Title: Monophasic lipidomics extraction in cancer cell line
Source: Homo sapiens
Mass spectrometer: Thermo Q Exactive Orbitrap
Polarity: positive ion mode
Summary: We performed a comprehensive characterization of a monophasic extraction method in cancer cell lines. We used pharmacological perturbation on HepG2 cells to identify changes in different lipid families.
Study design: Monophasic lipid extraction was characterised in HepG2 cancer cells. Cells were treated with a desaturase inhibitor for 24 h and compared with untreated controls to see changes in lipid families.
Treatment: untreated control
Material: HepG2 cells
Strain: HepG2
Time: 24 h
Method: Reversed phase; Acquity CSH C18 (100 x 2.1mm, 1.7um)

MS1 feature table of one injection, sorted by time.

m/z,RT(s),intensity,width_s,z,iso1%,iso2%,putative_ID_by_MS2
848.271,579,6.4e6,4,1,68,57,
770.571,581,4.0e8,5,1,48,13,PE 38:3; C43H80NO8P [M+H]+
785.654,581,9.3e7,5,1,50,13,
610.541,583,4.7e7,6,1,41,10,
792.551,583,1.8e7,6,1,51,12,
796.585,583,1.7e7,6,1,52,14,PE 40:4; C45H82NO8P [M+H]+
575.504,583,7.4e6,6,1,42,9,
615.497,584,6.9e6,6,1,41,10,
840.648,585,1.9e7,12,1,53,15,
566.552,588,4.6e7,5,1,40,8,Cer 36:1;O2; C36H71NO3 [M+H]+
548.541,588,2.1e7,5,1,40,8,C36H70NO2+
653.657,588,1.2e7,5,1,46,11,
720.555,588,1.0e7,5,1,44,11,C39H79NO8P+
776.618,589,1.7e7,9,1,48,-,
787.670,592,4.3e7,6,1,50,13,
802.633,592,2.6e7,7,1,50,16,C45H88NO8P [M+H]+
746.571,593,1.0e8,6,1,47,12,
761.654,593,5.0e7,5,1,50,13,
772.586,593,2.1e7,6,1,49,14,C43H83NO8P+
768.553,593,1.1e7,7,1,46,-,
636.557,594,1.4e7,7,1,44,11,DG 36:3; C39H70O5 [M+NH4]+
756.636,594,1.3e7,5,1,51,15,HexCer 38:1;O2; C44H85NO8 [M+H]+
822.601,594,8.8e6,5,1,53,18,C47H85NO8P+
592.568,595,9.3e6,5,1,41,9,
799.670,598,1.0e8,6,1,52,15,C46H92N2O6P+
773.655,601,5.2e7,6,1,51,14,C44H90N2O6P+
1146.329,602,8.8e7,4,1,111,-,
568.568,606,2.0e7,5,1,41,8,Cer 36:0;O2; C36H73NO3 [M+H]+
988.732,610,1.6e7,4,1,59,21,
1010.714,610,1.1e7,6,1,60,20,
801.687,617,7.7e6,5,1,54,15,
758.223,621,5.4e7,4,1,73,58,
972.735,622,1.1e7,4,1,61,20,C54H101NO13 [M+H]+
813.685,623,7.2e8,5,1,53,15,
835.665,623,1.8e7,6,1,57,15,C47H93N2NaO6P+
933.644,623,6.1e6,6,1,53,19,
816.648,623,3.0e7,9,1,52,16,C46H90NO8P [M+H]+
790.633,623,1.2e7,6,1,46,14,C44H89NO8P+
946.719,624,1.8e7,6,1,57,19,C52H99NO13 [M+H]+
787.670,625,3.6e8,5,1,51,14,
809.651,625,1.1e7,5,1,57,17,
586.542,626,2.7e7,5,1,38,8,DG 32:0; C35H68O5 [M+NH4]+
842.663,626,1.9e7,7,1,53,16,C48H92NO8P [M+H]+
591.497,626,1.2e7,4,1,40,7,
551.504,626,9.1e6,5,1,38,8,
313.274,627,9.7e6,7,1,21,2,
1186.020,627,6.7e6,4,1,79,33,
577.520,628,2.7e7,6,1,40,9,C37H69O4+
612.557,629,1.3e8,6,1,41,10,
617.512,629,4.3e7,6,1,42,10,
826.677,629,1.4e7,5,1,52,16,C48H92NO9+
848.658,629,8.8e6,5,1,54,19,
339.290,631,8.1e6,7,1,22,3,C21H39O3+
638.573,631,6.6e7,6,1,46,11,
603.536,631,1.5e7,6,1,46,10,C39H71O4+
643.528,632,2.6e7,6,1,43,10,
827.701,638,2.1e7,6,1,54,16,
620.599,638,1.9e7,5,1,46,11,
602.588,639,6.0e6,5,1,42,9,
594.583,640,3.6e7,5,1,42,9,
810.683,640,1.6e7,5,1,54,15,HexCer 42:2;O2; C48H91NO8 [M+H]+
576.573,640,1.4e7,5,1,44,11,
681.688,640,1.1e7,5,1,51,12,
815.701,641,6.2e7,5,1,54,15,
801.686,641,9.7e6,5,1,53,14,
789.686,643,2.6e7,5,1,50,14,
784.668,643,2.2e7,4,1,52,15,HexCer 40:1;O2; C46H89NO8 [M+H]+
806.649,644,8.2e6,4,1,52,15,
628.604,644,7.3e6,5,1,45,10,
733.720,644,7.1e6,5,1,53,14,
646.615,644,2.6e7,5,1,46,12,C42H79NO3 [M+H]+
620.599,646,1.7e7,5,1,44,10,
827.702,646,1.4e7,6,1,60,17,
801.686,650,8.4e7,5,1,52,15,
622.615,656,1.1e7,4,1,45,11,
596.600,657,1.3e7,5,1,43,10,C38H78NO3+
832.242,662,3.4e7,4,1,83,70,
634.615,662,2.0e7,5,1,47,11,Cer 41:2;O2; C41H79NO3 [M+H]+
608.599,664,1.1e7,4,1,44,10,Cer 39:1;O2; C39H77NO3 [M+H]+
798.684,667,7.1e6,5,1,54,15,HexCer 41:1;O2; C47H91NO8 [M+H]+
974.752,670,7.2e6,4,1,58,20,C54H103NO13 [M+H]+
815.702,672,1.6e8,6,1,53,15,
614.573,674,6.4e6,5,1,39,9,DG 34:0; C37H72O5 [M+NH4]+
640.589,675,1.0e7,6,1,44,10,DG 36:1; C39H74O5 [M+NH4]+
645.544,676,6.7e6,5,1,44,11,
648.630,684,1.2e8,4,1,47,11,
630.619,684,3.6e7,4,1,46,11,C42H80NO2+
749.750,684,1.4e7,4,1,53,14,
670.611,684,1.4e7,4,1,47,11,
735.735,685,3.0e7,4,1,53,14,
622.615,687,5.8e7,4,1,45,10,Cer 40:1;O2; C40H79NO3 [M+H]+
604.604,687,2.0e7,4,1,44,11,C40H78NO2+
709.719,687,1.4e7,4,1,52,13,
723.735,687,6.5e6,4,1,51,14,
644.596,687,6.0e6,4,1,44,11,
812.699,689,1.1e7,5,1,55,17,HexCer 42:1;O2; C48H93NO8 [M+H]+
817.717,689,9.9e6,5,1,52,15,
906.262,696,2.4e7,4,1,87,80,
662.646,698,9.9e6,4,1,47,11,
650.646,700,3.9e7,4,1,48,12,
624.631,703,2.2e7,5,1,44,10,Cer 40:0;O2; C40H81NO3 [M+H]+
662.646,706,6.4e6,4,1,47,12,Cer 43:2;O2; C43H83NO3 [M+H]+
636.631,709,3.0e7,5,1,46,11,Cer 41:1;O2; C41H81NO3 [M+H]+
618.620,709,9.6e6,5,1,45,11,C41H80NO2+
638.646,724,6.8e6,4,1,47,11,
980.280,726,1.8e7,4,1,97,90,
650.646,730,5.7e7,5,1,47,12,Cer 42:1;O2; C42H83NO3 [M+H]+
632.635,730,1.7e7,5,1,48,11,C42H82NO2+
737.750,730,1.3e7,4,1,53,15,
672.627,730,7.1e6,4,1,48,12,
751.766,730,6.9e6,4,1,55,14,
367.337,731,1.7e7,5,1,30,4,
652.662,743,1.6e7,4,1,48,11,Cer 42:0;O2; C42H85NO3 [M+H]+
1054.300,753,1.5e7,4,1,104,100,
882.735,765,4.8e7,4,1,66,22,
738.662,765,1.0e7,5,1,50,14,
764.678,767,1.2e7,7,1,55,17,
367.337,771,4.4e7,4,1,30,4,
279.159,778,2.0e7,5,-,-,-,
790.693,778,1.6e7,7,1,57,17,TG 46:3; C49H88O6 [M+NH4]+
1128.317,778,1.3e7,3,1,110,110,
816.708,780,1.0e7,5,1,61,20,TG 48:4; C51H90O6 [M+NH4]+
866.725,781,1.1e7,5,1,66,23,TG 52:7; C55H92O6 [M+NH4]+
880.719,795,1.1e7,4,1,66,23,
740.677,798,6.9e6,5,1,50,13,
836.770,799,7.5e6,6,1,56,18,
766.693,800,7.2e7,5,1,53,15,TG 44:1; C47H88O6 [M+NH4]+
575.504,801,6.2e6,7,1,42,-,
792.708,801,1.5e8,7,1,55,16,
862.785,801,1.3e7,7,1,61,18,
818.723,802,1.1e8,9,1,59,19,
888.801,802,8.5e6,12,1,65,-,
844.738,808,4.5e7,10,1,62,-,TG 50:4; C53H94O6 [M+NH4]+
868.738,813,1.1e7,5,1,61,-,TG 52:6; C55H94O6 [M+NH4]+
894.754,813,4.3e7,5,1,64,-,TG 54:7; C57H96O6 [M+NH4]+
920.769,814,2.8e7,6,1,68,26,
780.708,814,1.1e7,5,1,54,16,TG 45:1; C48H90O6 [M+NH4]+
700.627,814,9.4e6,5,1,47,12,
806.724,816,2.2e7,7,1,56,18,TG 47:2; C50H92O6 [M+NH4]+
832.739,822,1.5e7,12,1,59,-,TG 49:3; C52H94O6 [M+NH4]+
858.754,823,1.0e7,8,1,62,-,TG 51:4; C54H96O6 [M+NH4]+
870.755,824,3.5e7,8,1,63,-,
896.769,825,3.4e7,8,1,66,-,
768.708,828,3.3e7,4,1,55,13,
799.679,828,7.6e6,5,1,57,16,
794.724,828,4.1e8,5,1,56,16,
890.816,828,4.6e7,9,1,61,20,
864.800,828,3.2e7,5,1,58,18,
878.816,828,8.7e6,5,1,68,17,
820.740,829,1.0e9,6,1,57,18,TG 48:2; C51H94O6 [M+NH4]+
825.694,829,1.6e7,8,1,57,19,C51H94O6 [M+Na]+
549.488,829,6.6e6,6,1,39,6,C35H65O4+
846.754,830,5.9e8,11,1,61,20,TG 50:3; C53H96O6 [M+NH4]+
922.785,831,2.6e7,7,1,65,-,
851.708,832,1.5e7,12,1,57,18,C53H96O6 [M+Na]+
872.769,834,2.6e8,8,1,64,22,
916.832,834,4.0e7,10,1,67,25,
942.847,834,1.6e7,8,-,-,-,
930.847,834,1.4e7,9,1,65,-,
956.863,834,6.3e6,8,1,59,-,
884.769,834,6.3e6,11,1,66,-,TG 53:5; C56H98O6 [M+NH4]+
943.850,837,1.1e7,8,-,-,-,
877.724,837,9.7e6,9,1,59,-,
922.785,840,1.2e8,5,1,67,-,
948.800,840,6.5e7,5,1,70,-,
896.770,840,3.4e7,5,1,64,-,TG 54:6; C57H98O6 [M+NH4]+
927.740,840,6.6e6,5,1,64,-,
808.740,842,5.9e7,6,1,56,17,
834.756,842,1.6e8,5,1,59,18,TG 49:2; C52H96O6 [M+NH4]+
904.832,842,1.4e7,6,1,67,22,
839.710,842,6.6e6,6,1,57,17,
860.770,843,1.1e8,9,1,63,21,TG 51:3; C54H98O6 [M+NH4]+
886.785,847,3.7e7,7,1,63,22,TG 53:4; C56H100O6 [M+NH4]+
951.819,849,2.0e7,11,1,37,-,
898.785,850,9.5e7,16,1,64,-,
924.801,850,9.5e7,6,1,67,24,TG 56:6; C59H102O6 [M+NH4]+
918.847,853,4.8e7,9,1,64,26,
892.831,853,1.9e7,7,1,62,21,
796.740,853,4.4e7,5,1,51,15,TG 46:0; C49H94O6 [M+NH4]+
848.771,854,2.3e9,6,1,59,19,TG 50:2; C53H98O6 [M+NH4]+
822.756,854,7.4e8,6,1,57,17,TG 48:1; C51H96O6 [M+NH4]+
575.503,854,1.1e7,7,1,40,-,
577.520,854,9.2e6,8,1,41,11,
950.816,855,3.1e7,12,-,-,-,TG 58:7; C61H104O6 [M+NH4]+
549.488,855,1.4e7,6,1,38,-,
976.832,855,1.3e7,7,1,64,25,TG 60:8; C63H106O6 [M+NH4]+
874.785,856,1.6e9,9,1,62,20,
853.725,856,1.4e7,12,-,-,-,
944.863,857,3.6e7,13,1,68,-,
886.784,857,1.7e7,5,1,59,-,
912.799,857,1.4e7,6,1,66,-,TG 55:5; C58H102O6 [M+NH4]+
900.800,858,5.0e8,8,1,65,22,
879.740,859,2.6e7,7,1,59,21,
854.729,859,8.4e6,12,-,-,-,
369.352,860,9.2e7,5,1,31,5,C27H45+
640.603,860,6.1e6,4,1,50,14,CE 16:1; C43H74O2 [M+NH4]+
970.879,861,1.9e7,8,1,72,-,
810.755,861,1.5e7,7,1,63,20,
905.756,861,1.4e7,7,1,71,22,
950.816,863,3.0e7,5,1,67,-,
862.787,865,5.1e8,6,1,61,20,
888.801,865,3.0e8,6,1,64,22,TG 53:3; C56H102O6 [M+NH4]+
836.772,865,1.6e8,8,1,58,18,TG 49:1; C52H98O6 [M+NH4]+
932.863,865,4.1e7,6,1,65,24,
958.879,865,2.2e7,7,1,67,-,
906.848,865,1.4e7,7,1,66,20,
867.741,865,1.2e7,7,1,63,19,
893.757,865,7.0e6,9,1,59,22,
952.832,867,5.1e7,7,1,71,26,TG 58:6; C61H106O6 [M+NH4]+
926.816,868,1.5e8,7,1,67,25,TG 56:5; C59H104O6 [M+NH4]+
914.816,868,3.9e7,7,1,67,25,TG 55:4; C58H104O6 [M+NH4]+
996.895,868,8.4e6,6,1,68,32,
984.894,868,7.3e6,5,1,73,-,
978.848,870,2.4e7,8,1,69,25,TG 60:7; C63H108O6 [M+NH4]+
1004.863,871,7.8e6,6,1,77,29,C65H114NO6+
907.771,872,1.2e7,5,1,63,22,C57H104O6 [M+Na]+
940.832,872,7.4e6,6,1,71,-,
881.757,873,1.4e7,12,1,58,20,
902.816,876,1.8e9,7,1,65,22,TG 54:3; C57H104O6 [M+NH4]+
876.802,877,4.3e9,5,1,61,20,TG 52:2; C55H102O6 [M+NH4]+
850.787,877,1.3e9,4,1,59,18,
824.771,877,7.5e7,4,1,58,19,
946.879,877,7.0e7,9,1,70,22,
577.519,877,3.8e7,5,1,38,10,C37H69O4+
920.862,877,2.6e7,7,1,65,23,
603.535,877,2.1e7,5,1,42,-,
551.503,877,7.2e6,4,1,42,-,
928.832,880,1.7e8,8,1,71,25,TG 56:4; C59H106O6 [M+NH4]+
972.894,880,3.6e7,12,1,68,28,
960.894,880,2.1e7,14,1,72,-,
986.911,880,1.2e7,10,1,60,22,
998.910,880,8.7e6,6,1,74,-,
864.803,882,1.6e8,8,1,60,19,TG 51:1; C54H102O6 [M+NH4]+
954.848,882,3.6e7,10,1,71,27,TG 58:5; C61H108O6 [M+NH4]+
838.787,882,2.1e7,7,1,53,19,TG 49:0; C52H100O6 [M+NH4]+
934.879,882,1.7e7,6,1,69,22,
869.758,883,6.1e6,9,1,60,17,C54H102NaO6+
895.773,884,1.4e7,8,1,60,19,C56H104O6 [M+Na]+
890.818,885,2.9e8,7,1,63,21,TG 53:2; C56H104O6 [M+NH4]+
916.833,885,1.1e8,6,1,68,24,TG 55:3; C58H106O6 [M+NH4]+
668.635,885,5.3e7,5,1,49,13,CE 18:1; C45H78O2 [M+NH4]+
369.352,886,4.2e8,6,1,30,4,C27H45+
1019.952,886,1.8e7,5,1,79,29,
386.378,886,6.4e6,6,1,25,3,C27H48N+
980.864,887,1.1e7,8,1,68,26,TG 60:6; C63H110O6 [M+NH4]+
942.848,888,1.2e7,6,1,68,-,
1006.880,888,7.3e6,6,1,71,29,TG 62:7; C65H112O6 [M+NH4]+
935.803,892,1.0e7,4,1,65,24,
1014.943,892,6.9e6,6,1,80,27,
930.848,893,3.6e8,6,1,69,24,
1000.927,893,2.4e7,6,1,67,26,
909.788,893,1.6e7,9,1,60,20,C57H106NaO6+
904.833,895,1.1e9,5,1,65,22,TG 54:2; C57H106O6 [M+NH4]+
878.819,896,8.8e8,4,1,61,20,TG 52:1; C55H104O6 [M+NH4]+
852.803,896,7.2e7,4,1,55,18,
974.911,896,6.1e7,6,1,71,24,
948.895,896,5.6e7,4,1,69,24,
988.926,896,1.8e7,7,1,79,28,
962.910,896,1.7e7,4,1,65,24,
605.551,896,6.8e6,4,1,48,11,C39H74O5 [M+H-H2O]+
956.864,897,3.7e7,6,1,68,26,TG 58:4; C61H110O6 [M+NH4]+
883.774,897,1.1e7,6,1,64,18,
982.879,899,1.0e7,5,1,78,28,TG 60:5; C63H112O6 [M+NH4]+
892.834,900,3.3e7,7,1,65,21,TG 53:1; C56H106O6 [M+NH4]+
866.819,901,6.8e6,5,1,59,18,
944.865,902,1.3e7,5,1,71,-,TG 57:3; C60H110O6 [M+NH4]+
918.849,903,3.1e7,7,1,66,23,TG 55:2; C58H108O6 [M+NH4]+
369.352,909,2.8e7,4,1,30,4,C27H45+
958.880,911,6.7e7,4,1,71,26,TG 58:3; C61H112O6 [M+NH4]+
937.820,911,1.1e7,5,1,62,22,
932.865,911,1.3e8,4,1,67,23,TG 56:2; C59H110O6 [M+NH4]+
984.895,911,9.7e6,5,1,75,31,TG 60:4; C63H114O6 [M+NH4]+
1002.942,911,9.4e6,5,1,73,27,
906.850,912,9.1e7,4,1,64,21,TG 54:1; C57H108O6 [M+NH4]+
880.835,913,1.8e7,3,1,63,19,TG 52:0; C55H106O6 [M+NH4]+
976.926,913,7.5e6,4,1,69,24,
911.805,913,7.2e6,5,1,64,22,
986.913,926,1.5e7,4,1,73,29,TG 60:3; C63H116O6 [M+NH4]+
960.898,926,2.1e7,4,1,69,26,TG 58:2; C61H114O6 [M+NH4]+
934.882,928,8.1e6,4,1,68,23,
279.160,1027,2.0e7,182,-,-,-,
382.866,1100,6.1e6,23,1,1,3,
